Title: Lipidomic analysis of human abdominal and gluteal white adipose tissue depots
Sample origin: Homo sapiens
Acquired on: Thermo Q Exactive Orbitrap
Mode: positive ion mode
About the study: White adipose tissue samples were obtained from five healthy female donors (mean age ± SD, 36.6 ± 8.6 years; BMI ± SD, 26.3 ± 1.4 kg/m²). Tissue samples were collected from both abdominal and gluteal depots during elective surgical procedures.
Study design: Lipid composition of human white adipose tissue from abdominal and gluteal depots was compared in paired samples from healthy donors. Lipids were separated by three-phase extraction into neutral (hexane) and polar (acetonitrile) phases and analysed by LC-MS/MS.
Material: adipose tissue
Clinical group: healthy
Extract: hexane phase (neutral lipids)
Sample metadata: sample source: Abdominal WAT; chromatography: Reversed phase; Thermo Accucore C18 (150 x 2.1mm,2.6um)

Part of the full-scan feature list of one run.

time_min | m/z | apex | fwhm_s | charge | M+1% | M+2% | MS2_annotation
21.21 | 940.832 | 6.0e6 | 16 | 1 | 67 | 28 | TG 57:5, C60H106O6 [M+NH4]+
21.21 | 537.488 | 3.3e6 | 18 | 1 | 34 | - | C34H65O4+
21.21 | 857.701 | 1.9e6 | 10 | - | - | - |
21.21 | 391.284 | 1.6e6 | 21 | 1 | 37 | - |
21.25 | 836.771 | 7.8e8 | 13 | 1 | 58 | 18 | TG 49:1, C52H98O6 [M+NH4]+
21.25 | 858.791 | 3.6e6 | 16 | 1 | 53 | - |
21.25 | 909.812 | 3.0e6 | 13 | - | - | - |
21.30 | 754.729 | 2.3e6 | 10 | - | - | - | C47H92O5 [M+NH4]+
21.34 | 907.771 | 4.5e7 | 16 | 1 | 59 | 18 | C57H104NaO6+
21.34 | 902.745 | 1.5e7 | 16 | 1 | 75 | - |
21.34 | 902.699 | 6.9e6 | 16 | 1 | 84 | - |
21.34 | 923.749 | 3.7e6 | 16 | 1 | 68 | - | C57H104KO6+
21.38 | 902.818 | 3.1e9 | 16 | 1 | 62 | 21 | TG 54:3, C57H104O6 [M+NH4]+
21.38 | 603.535 | 1.8e7 | 26 | 1 | 44 | 10 | C39H71O4+
21.43 | 928.832 | 1.0e8 | 16 | 1 | 65 | 26 | TG 56:4, C59H106O6 [M+NH4]+
21.43 | 885.796 | 3.7e6 | 16 | 1 | 62 | - | C57H104O6 [M+H]+
21.61 | 876.803 | 2.9e9 | 19 | 1 | 60 | 19 | TG 52:2, C55H102O6 [M+NH4]+
21.61 | 859.775 | 2.7e6 | 13 | - | - | - | C55H102O6 [M+H]+
21.61 | 897.729 | 2.0e6 | 16 | 1 | 64 | - |
21.61 | 877.945 | 1.8e6 | 21 | - | - | - |
21.65 | 881.757 | 2.1e7 | 21 | 1 | 56 | 17 |
21.65 | 876.733 | 1.5e7 | 16 | 1 | 63 | 17 |
21.65 | 876.688 | 6.4e6 | 16 | 1 | 66 | - |
21.65 | 877.640 | 2.1e6 | 21 | - | - | - |
21.65 | 876.992 | 1.7e6 | 11 | - | - | - |
21.74 | 908.775 | 4.4e6 | 39 | - | - | - |
21.74 | 952.833 | 3.0e6 | 16 | - | - | - | TG 58:6, C61H106O6 [M+NH4]+
21.74 | 601.520 | 2.0e6 | 19 | 1 | 39 | - | C39H69O4+
21.78 | 577.520 | 2.1e7 | 32 | 1 | 42 | 10 | C37H69O4+
21.78 | 858.791 | 4.5e6 | 37 | 1 | 52 | - |
21.83 | 850.787 | 2.1e9 | 18 | 1 | 60 | 18 |
21.83 | 549.488 | 2.0e6 | 18 | 1 | 37 | - | C35H66O5 [M+H-H2O]+
21.87 | 855.741 | 2.3e7 | 31 | 1 | 62 | 21 |
21.91 | 888.800 | 8.8e6 | 31 | 1 | 65 | - | TG 53:3, C56H102O6 [M+NH4]+
21.91 | 806.760 | 2.9e6 | 18 | 1 | 62 | - | C51H96O5 [M+NH4]+
21.91 | 871.715 | 1.8e6 | 31 | 1 | 60 | - |
21.96 | 884.806 | 7.2e6 | 16 | 1 | 50 | - |
21.96 | 575.504 | 2.6e6 | 16 | 1 | 43 | - | C37H67O4+
21.96 | 579.536 | 2.5e6 | 16 | 1 | 54 | - |
22.00 | 832.776 | 9.4e6 | 16 | 1 | 51 | - | C53H102NO5+
22.04 | 824.771 | 8.7e8 | 16 | 1 | 57 | 17 |
22.04 | 551.504 | 1.6e7 | 29 | 1 | 43 | 8 |
22.04 | 825.710 | 2.6e6 | 10 | - | - | - |
22.04 | 845.701 | 1.8e6 | 18 | 1 | 41 | - |
22.09 | 862.785 | 4.7e7 | 16 | 1 | 58 | - |
22.09 | 829.726 | 2.0e7 | 18 | 1 | 50 | 14 |
22.09 | 914.816 | 3.4e6 | 18 | 1 | 52 | - | TG 55:4, C58H104O6 [M+NH4]+
22.09 | 523.473 | 2.7e6 | 16 | 1 | 42 | - | C33H64O5 [M+H-H2O]+
22.09 | 780.744 | 1.8e6 | 13 | 1 | 55 | - | C49H98NO5+
22.13 | 954.848 | 3.6e7 | 16 | 1 | 63 | - | TG 58:5, C61H108O6 [M+NH4]+
22.13 | 834.792 | 2.0e7 | 34 | 1 | 64 | 17 | C53H100O5 [M+NH4]+
22.13 | 890.909 | 3.5e6 | 13 | 1 | 65 | - |
22.13 | 824.835 | 2.2e6 | 18 | 1 | 82 | - |
22.17 | 890.817 | 6.9e8 | 13 | 1 | 62 | 20 | TG 53:2, C56H104O6 [M+NH4]+
22.17 | 860.807 | 2.8e7 | 16 | 1 | 59 | - |
22.17 | 895.772 | 2.1e7 | 16 | 1 | 62 | 18 | C56H104O6 [M+Na]+
22.17 | 874.786 | 5.9e6 | 45 | 1 | 73 | - |
22.17 | 942.847 | 4.2e6 | 39 | 1 | 76 | - | TG 57:4, C60H108O6 [M+NH4]+
22.17 | 980.863 | 3.6e6 | 26 | 1 | 78 | - | TG 60:6, C63H110O6 [M+NH4]+
22.17 | 910.822 | 3.4e6 | 16 | 1 | 65 | - |
22.17 | 591.535 | 2.9e6 | 26 | 1 | 43 | - | C38H72O5 [M+H-H2O]+
22.17 | 563.540 | 2.7e6 | 16 | 1 | 42 | - |
22.17 | 963.760 | 1.7e6 | 13 | 1 | 41 | - |
22.22 | 838.787 | 1.4e8 | 13 | 1 | 57 | 18 | TG 49:0, C52H100O6 [M+NH4]+
22.22 | 916.832 | 8.1e7 | 29 | 1 | 65 | 25 | TG 55:3, C58H106O6 [M+NH4]+
22.22 | 808.776 | 3.9e7 | 13 | 1 | 56 | 20 | C51H98O5 [M+NH4]+
22.22 | 843.743 | 4.4e6 | 13 | 1 | 64 | 26 |
22.22 | 921.788 | 2.9e6 | 16 | 1 | 62 | 16 |
22.22 | 846.792 | 2.7e6 | 13 | 1 | 56 | - | C54H104NO5+
22.22 | 849.775 | 2.4e6 | 42 | - | - | - |
22.22 | 813.732 | 2.0e6 | 16 | 1 | 62 | - |
22.26 | 952.832 | 3.3e6 | 16 | 1 | 70 | - | C61H106O6 [M+NH4]+
22.30 | 836.769 | 1.8e7 | 16 | 1 | 63 | - |
22.30 | 864.733 | 2.6e6 | 13 | - | - | - |
22.30 | 565.520 | 1.9e6 | 24 | 1 | 41 | - | C36H69O4+
22.35 | 864.802 | 5.1e8 | 16 | 1 | 59 | 19 | TG 51:1, C54H102O6 [M+NH4]+
22.35 | 869.757 | 1.8e7 | 16 | 1 | 58 | 19 | C54H102O6 [M+Na]+
22.35 | 930.946 | 7.1e6 | 13 | 1 | 64 | 22 |
22.35 | 930.927 | 4.4e6 | 11 | 1 | 64 | - |
22.35 | 930.723 | 2.5e6 | 13 | - | - | - |
22.39 | 930.849 | 1.0e9 | 16 | 1 | 66 | 23 |
22.39 | 935.803 | 3.3e7 | 16 | 1 | 61 | 21 |
22.39 | 1003.794 | 3.0e6 | 13 | 1 | 58 | 20 |
22.39 | 951.777 | 2.7e6 | 16 | 1 | 71 | 33 |
22.44 | 956.863 | 5.7e7 | 13 | 1 | 66 | 29 | TG 58:4, C61H110O6 [M+NH4]+
22.44 | 782.760 | 1.4e7 | 13 | 1 | 48 | 16 | C49H96O5 [M+NH4]+
22.44 | 631.567 | 2.8e6 | 18 | 1 | 44 | - | C41H75O4+
22.44 | 822.791 | 2.2e6 | 16 | 1 | 50 | - |
22.44 | 961.821 | 2.1e6 | 13 | 1 | 52 | - |
22.44 | 537.525 | 2.0e6 | 21 | 1 | 34 | - |
22.48 | 886.824 | 5.8e6 | 21 | 1 | 53 | - |
22.48 | 912.836 | 5.4e6 | 11 | 1 | 41 | - |
22.48 | 982.877 | 3.8e6 | 18 | 1 | 72 | - | TG 60:5, C63H112O6 [M+NH4]+
22.48 | 848.807 | 2.7e6 | 13 | 1 | 55 | - |
22.52 | 977.779 | 2.6e6 | 29 | 1 | 86 | - |
22.57 | 909.787 | 4.5e7 | 21 | 1 | 60 | 23 | C57H106O6 [M+Na]+
22.57 | 925.761 | 3.9e6 | 21 | 1 | 55 | 32 |
22.61 | 904.761 | 1.4e7 | 18 | 1 | 60 | - |
22.61 | 904.688 | 3.0e6 | 18 | 1 | 86 | - |
22.65 | 904.834 | 2.8e9 | 18 | 1 | 62 | 21 | TG 54:2, C57H106O6 [M+NH4]+
22.65 | 605.551 | 1.3e7 | 29 | 1 | 44 | 10 | C39H74O5 [M+H-H2O]+
22.65 | 603.536 | 7.7e6 | 18 | 1 | 49 | - | C39H71O4+
22.70 | 860.809 | 1.5e7 | 13 | 1 | 53 | 17 |
22.70 | 904.661 | 1.8e6 | 16 | - | - | - |
22.79 | 887.829 | 2.3e6 | 16 | - | - | - |
22.79 | 938.852 | 2.3e6 | 16 | 1 | 60 | - | C61H112NO5+
22.87 | 878.819 | 1.9e9 | 19 | 1 | 60 | 19 | TG 52:1, C55H104O6 [M+NH4]+
22.87 | 577.520 | 1.0e7 | 19 | 1 | 42 | - | C37H69O4+
22.92 | 883.773 | 4.2e7 | 21 | 1 | 61 | 20 | C55H104O6 [M+Na]+
22.92 | 878.749 | 8.3e6 | 21 | 1 | 65 | - |
22.92 | 899.745 | 3.3e6 | 24 | 1 | 55 | 22 |
22.96 | 834.792 | 1.5e7 | 16 | 1 | 58 | - | C53H100O5 [M+NH4]+
23.01 | 916.831 | 5.7e6 | 16 | 1 | 65 | - | TG 55:3, C58H106O6 [M+NH4]+
23.01 | 912.836 | 4.1e6 | 13 | 1 | 69 | - |
23.01 | 951.757 | 3.5e6 | 21 | 1 | 58 | 23 |
23.05 | 862.823 | 6.8e7 | 16 | 1 | 61 | 19 |
23.05 | 867.779 | 3.4e6 | 32 | 1 | 56 | - |
23.09 | 852.870 | 3.4e6 | 11 | 1 | 70 | - |
23.09 | 983.883 | 1.7e6 | 37 | - | - | - |
23.14 | 852.803 | 7.6e8 | 16 | 1 | 59 | 18 |
23.14 | 918.848 | 1.3e8 | 21 | 1 | 62 | 23 | TG 55:2, C58H108O6 [M+NH4]+
23.14 | 857.757 | 3.0e7 | 18 | 1 | 60 | 19 |
23.14 | 890.816 | 2.4e7 | 18 | 1 | 66 | - | TG 53:2, C56H104O6 [M+NH4]+
23.14 | 579.536 | 8.8e6 | 32 | 1 | 42 | 8 |
23.14 | 551.504 | 6.7e6 | 16 | 1 | 42 | 8 |
23.14 | 925.743 | 2.7e6 | 11 | 1 | 60 | - |
23.14 | 873.731 | 2.5e6 | 18 | 1 | 59 | 19 |
23.18 | 888.838 | 1.5e7 | 18 | 1 | 66 | - | C57H110NO5+
23.18 | 923.804 | 5.1e6 | 24 | 1 | 64 | 26 |
23.18 | 808.776 | 5.0e6 | 13 | 1 | 54 | - |
23.23 | 944.863 | 1.2e7 | 32 | 1 | 68 | - | TG 57:3, C60H110O6 [M+NH4]+
23.23 | 591.571 | 1.7e6 | 21 | 1 | 47 | - |
23.23 | 874.824 | 1.7e6 | 16 | 1 | 64 | - |
23.27 | 958.880 | 1.4e8 | 16 | 1 | 67 | 24 | TG 58:3, C61H112O6 [M+NH4]+
23.27 | 866.817 | 8.3e7 | 13 | 1 | 61 | 19 |
23.27 | 563.540 | 6.2e6 | 24 | 1 | 37 | - |
23.27 | 819.781 | 4.0e6 | 16 | 1 | 58 | 17 |
23.31 | 836.808 | 1.1e8 | 16 | 1 | 60 | 18 | C53H102O5 [M+NH4]+
23.31 | 984.895 | 2.5e7 | 13 | 1 | 67 | 27 | TG 60:4, C63H114O6 [M+NH4]+
23.31 | 841.763 | 1.0e7 | 16 | 1 | 64 | 19 |
23.31 | 963.835 | 7.8e6 | 18 | 1 | 63 | 22 |
23.31 | 537.525 | 5.4e6 | 29 | 1 | 33 | - |
23.31 | 871.773 | 4.8e6 | 16 | 1 | 68 | 30 |
23.36 | 892.833 | 3.0e8 | 13 | 1 | 61 | 20 | TG 53:1, C56H106O6 [M+NH4]+
23.36 | 864.800 | 2.2e7 | 13 | 1 | 62 | - |
23.36 | 897.788 | 1.9e7 | 13 | 1 | 64 | 21 | C56H106O6 [M+Na]+
23.36 | 901.805 | 1.9e6 | 37 | - | - | - |
23.36 | 970.881 | 1.7e6 | 45 | 1 | 65 | - | TG 59:4, C62H112O6 [M+NH4]+
23.40 | 913.763 | 1.8e6 | 13 | 1 | 76 | 27 |
23.44 | 850.823 | 5.0e6 | 16 | 1 | 52 | - |
23.44 | 940.869 | 2.3e6 | 18 | 1 | 71 | - |
23.44 | 848.808 | 2.2e6 | 16 | 1 | 58 | - |
23.53 | 810.792 | 3.5e7 | 13 | 1 | 56 | 17 |
23.53 | 815.748 | 3.8e6 | 13 | 1 | 58 | 19 |
23.53 | 793.764 | 2.0e6 | 13 | 1 | 63 | - | C51H100O5 [M+H]+
23.58 | 932.788 | 4.7e6 | 18 | 1 | 59 | 18 |
23.58 | 876.839 | 2.8e6 | 16 | 1 | 60 | - |
23.58 | 932.739 | 1.9e6 | 18 | 1 | 64 | - |
23.62 | 932.865 | 8.0e8 | 18 | 1 | 65 | 22 | TG 56:2, C59H110O6 [M+NH4]+
23.62 | 937.819 | 4.7e7 | 18 | 1 | 61 | 21 |
23.62 | 953.793 | 4.2e6 | 21 | 1 | 69 | 26 |
23.62 | 1005.808 | 3.8e6 | 18 | 1 | 68 | 24 |
23.66 | 874.787 | 5.6e6 | 208 | - | - | - |
23.66 | 848.771 | 3.8e6 | 317 | - | - | - | TG 50:2, C53H98O6 [M+NH4]+
23.66 | 633.583 | 2.5e6 | 21 | 1 | 39 | 12 | C41H77O4+
23.66 | 962.896 | 2.0e6 | 39 | - | - | - |
23.71 | 888.839 | 1.5e7 | 13 | 1 | 64 | - |
23.71 | 972.894 | 1.0e7 | 13 | 1 | 74 | 30 | TG 59:3, C62H114O6 [M+NH4]+
23.71 | 916.870 | 2.8e6 | 13 | 1 | 62 | - |
23.71 | 914.856 | 2.5e6 | 16 | 1 | 61 | - |
23.71 | 824.807 | 2.1e6 | 13 | 1 | 45 | 14 |
23.75 | 850.823 | 4.8e6 | 13 | - | - | - |
23.84 | 906.925 | 4.9e6 | 16 | 1 | 58 | 21 |
23.88 | 906.850 | 1.2e9 | 16 | 1 | 63 | 21 | TG 54:1, C57H108O6 [M+NH4]+
23.88 | 911.803 | 5.5e7 | 24 | 1 | 65 | 22 |
23.88 | 605.551 | 8.1e6 | 16 | 1 | 40 | - | C39H74O5 [M+H-H2O]+
23.88 | 979.791 | 5.2e6 | 19 | 1 | 79 | 22 |
23.88 | 607.567 | 2.7e6 | 32 | 1 | 39 | 11 |
23.93 | 927.777 | 4.4e6 | 24 | 1 | 59 | 32 | C57H108KO6+
23.97 | 862.823 | 1.1e7 | 13 | 1 | 62 | - |
24.06 | 890.855 | 5.2e7 | 13 | 1 | 68 | 21 |
24.06 | 895.810 | 6.3e6 | 13 | 1 | 60 | 20 |
24.06 | 591.572 | 4.0e6 | 24 | 1 | 35 | 11 |
24.06 | 951.835 | 3.0e6 | 16 | 1 | 60 | 19 |
24.06 | 824.808 | 2.4e6 | 13 | 1 | 60 | 14 |
24.10 | 946.880 | 3.6e7 | 18 | 1 | 65 | 26 | TG 57:2, C60H112O6 [M+NH4]+
24.10 | 918.847 | 6.2e6 | 18 | 1 | 63 | - | TG 55:2, C58H108O6 [M+NH4]+
24.15 | 880.834 | 4.3e8 | 13 | 1 | 61 | 20 | TG 52:0, C55H106O6 [M+NH4]+
24.15 | 986.911 | 4.8e7 | 13 | 1 | 71 | - | TG 60:3, C63H116O6 [M+NH4]+
24.15 | 885.789 | 3.4e7 | 16 | 1 | 61 | 19 | C55H106NaO6+
24.15 | 579.535 | 4.2e6 | 13 | 1 | 35 | 8 |
24.15 | 953.776 | 2.4e6 | 13 | 1 | 58 | 19 |
24.15 | 881.766 | 2.3e6 | 13 | - | - | - |
24.19 | 1012.927 | 3.3e6 | 21 | 1 | 81 | - | TG 62:4, C65H118O6 [M+NH4]+
24.19 | 901.762 | 3.1e6 | 16 | 1 | 62 | 23 |
24.23 | 836.808 | 3.0e6 | 13 | 1 | 58 | - |
24.28 | 864.840 | 7.1e7 | 13 | 1 | 61 | 19 |
24.28 | 894.849 | 3.0e7 | 16 | 1 | 61 | 19 | TG 53:0, C56H108O6 [M+NH4]+
24.28 | 565.556 | 3.4e6 | 13 | 1 | 42 | 9 |
24.28 | 900.804 | 3.3e6 | 48 | - | - | - |
